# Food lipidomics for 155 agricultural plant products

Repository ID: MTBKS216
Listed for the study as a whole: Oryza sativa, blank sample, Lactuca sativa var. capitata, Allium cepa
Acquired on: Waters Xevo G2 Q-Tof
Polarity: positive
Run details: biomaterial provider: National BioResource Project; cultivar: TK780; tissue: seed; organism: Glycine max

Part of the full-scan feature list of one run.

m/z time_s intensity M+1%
269.1709 768 6.0e2 -
211.0981 768 5.7e2 -
211.1332 768 1.4e3 -
419.3113 769 1.5e3 -
201.1110 769 8.3e2 -
187.1307 769 6.0e2 -
420.3163 769 1.2e3 -
171.1017 769 7.3e2 -
171.1485 769 1.1e3 -
141.0912 769 1.1e3 -
874.7652 769 7.9e2 50
213.1499 769 6.9e2 -
156.0706 769 6.6e2 -
185.0759 769 6.5e2 -
251.1876 770 1.4e3 -
255.1591 770 7.3e2 -
209.1201 770 6.5e2 -
872.7863 770 6.5e2 -
246.1692 770 6.0e2 -
391.2754 770 1.6e3 -
229.1452 770 7.7e2 -
187.0969 770 6.2e2 -
229.1063 770 7.0e2 -
288.1783 770 7.4e2 -
115.0778 770 6.9e2 -
897.7710 770 6.2e2 -
133.0954 771 7.0e2 -
165.0925 771 7.0e2 -
874.7830 771 7.8e2 -
134.1178 771 7.7e2 -
899.7766 771 6.8e2 -
197.1184 771 6.2e2 -
304.1735 771 5.8e2 -
419.3170 771 1.2e3 -
115.0749 771 5.9e2 -
225.1086 772 7.1e2 -
199.0967 772 6.1e2 -
170.1285 772 2.3e3 -
279.1560 772 1.1e3 -
288.1712 772 6.3e2 -
130.1601 772 8.5e2 -
195.1187 772 7.7e2 -
171.1273 772 7.6e2 -
267.1169 772 6.9e2 -
896.7656 772 1.9e3 -
872.7685 772 1.7e3 63
894.7529 772 1.5e3 49
392.2791 772 5.8e2 -
898.7840 773 2.0e3 61
902.8089 773 7.4e2 -
215.1288 773 7.7e2 -
228.1959 773 1.4e3 -
901.7078 773 1.2e3 -
714.4941 773 7.7e2 -
896.7327 773 6.3e2 -
279.1602 774 1.3e3 -
209.1151 774 8.0e2 -
156.0751 774 7.0e2 -
223.1354 774 6.4e2 -
211.1315 774 1.5e3 -
244.1543 774 8.4e2 -
239.1570 774 7.5e2 -
229.1393 774 6.5e2 -
139.0713 774 5.9e2 -
197.1169 774 6.0e2 -
245.1404 774 5.8e2 -
183.1023 775 1.5e3 -
391.2867 775 1.2e3 -
251.1839 775 1.2e3 -
209.1183 775 1.2e3 -
243.1219 775 5.7e2 -
156.0793 776 1.0e3 -
129.1001 776 9.2e2 -
255.1612 776 7.3e2 -
227.1280 776 2.0e3 -
269.1381 776 7.6e2 -
188.0926 776 7.3e2 -
288.1762 776 6.3e2 -
246.1689 776 7.1e2 -
123.0808 777 9.5e2 -
229.1438 777 9.4e2 -
119.0901 777 8.0e2 -
171.1384 777 6.7e2 -
195.1343 777 5.8e2 -
186.0469 777 5.7e2 -
211.1356 777 1.3e3 -
239.1238 777 7.5e2 -
318.1871 777 5.9e2 -
167.1066 777 1.2e3 -
251.1843 778 1.2e3 -
187.0983 778 6.3e2 -
262.1595 778 6.1e2 -
241.1455 778 5.8e2 -
195.1030 778 7.3e2 -
153.0934 778 6.6e2 -
170.0899 778 6.4e2 -
241.1023 778 5.9e2 -
149.9342 778 2.1e3 -
260.1495 778 8.1e2 -
269.1343 778 7.2e2 -
784.5804 778 6.2e2 -
255.1214 778 5.7e2 -
228.1296 778 5.8e2 -
155.1080 779 1.1e3 -
213.1166 779 9.1e2 -
267.1207 779 7.7e2 -
251.1343 779 8.9e2 -
211.0980 779 7.8e2 -
167.1106 779 6.3e2 -
139.0777 779 1.0e3 -
186.0428 779 6.1e2 -
156.1131 779 6.1e2 -
260.1497 780 1.0e3 -
183.1391 780 8.3e2 -
225.1162 780 7.7e2 -
391.2766 780 1.5e3 -
195.1265 780 6.5e2 -
117.0912 780 6.0e2 -
171.1049 780 1.0e3 -
182.1914 780 8.7e2 -
211.0947 780 8.4e2 -
187.0966 780 7.9e2 -
169.1258 780 7.9e2 -
257.1397 780 6.2e2 -
262.1641 780 7.6e2 -
213.1500 780 6.5e2 -
255.1571 781 1.0e3 -
143.0725 781 6.1e2 -
271.1542 781 7.5e2 -
197.1173 781 7.4e2 -
209.1200 781 6.3e2 -
244.1586 781 6.6e2 -
228.1971 782 1.5e3 -
157.0898 782 8.6e2 -
288.1802 782 7.0e2 -
230.1768 782 7.0e2 -
251.1285 782 6.5e2 -
171.1017 782 5.7e2 -
223.0929 782 7.0e2 -
119.0916 782 6.0e2 -
227.1295 782 1.9e3 -
139.0495 782 9.5e2 -
269.1449 782 7.5e2 -
193.1252 782 6.2e2 -
283.1500 782 5.7e2 -
147.9292 783 2.0e3 -
245.1390 783 7.7e2 -
185.1185 783 8.5e2 20
213.1164 783 7.7e2 -
269.1695 783 7.1e2 -
246.1710 783 6.7e2 -
165.0935 783 5.9e2 -
169.0892 783 1.6e3 -
211.1326 783 1.5e3 20
195.1054 783 5.8e2 -
190.9594 784 1.5e3 -
167.1071 784 9.6e2 -
255.1244 784 5.8e2 -
229.1417 784 1.1e3 -
151.1075 784 9.6e2 -
239.1275 784 8.9e2 -
218.1362 784 6.9e2 -
181.1227 784 5.9e2 -
103.9557 784 1.3e3 -
225.1128 784 8.3e2 -
121.1260 784 6.9e2 -
195.1004 784 6.4e2 -
195.1210 784 5.8e2 -
211.1279 784 1.4e3 -
211.0978 784 8.9e2 -
119.0910 784 7.3e2 -
187.1012 784 5.8e2 -
251.1819 785 9.4e2 -
123.0824 785 8.8e2 -
115.0756 785 8.2e2 -
229.1105 785 6.8e2 -
267.1202 785 9.3e2 -
129.0987 785 5.9e2 -
193.1434 785 5.8e2 -
201.1140 785 1.1e3 -
200.0588 786 1.0e3 -
156.0774 786 7.1e2 -
199.0941 786 7.0e2 -
179.1092 786 6.3e2 -
245.1354 786 9.0e2 -
129.1058 786 8.5e2 -
185.1156 786 6.1e2 -
181.1270 786 6.8e2 -
153.0884 787 7.8e2 -
251.1266 787 7.3e2 -
267.1538 787 5.7e2 -
169.0866 787 1.9e3 -
209.1145 787 9.2e2 -
227.0945 787 1.1e3 -
228.1994 787 9.0e2 -
225.1100 787 8.4e2 -
139.0559 787 7.3e2 -
225.1434 787 5.9e2 -
239.1292 787 9.7e2 -
123.0790 787 8.1e2 -
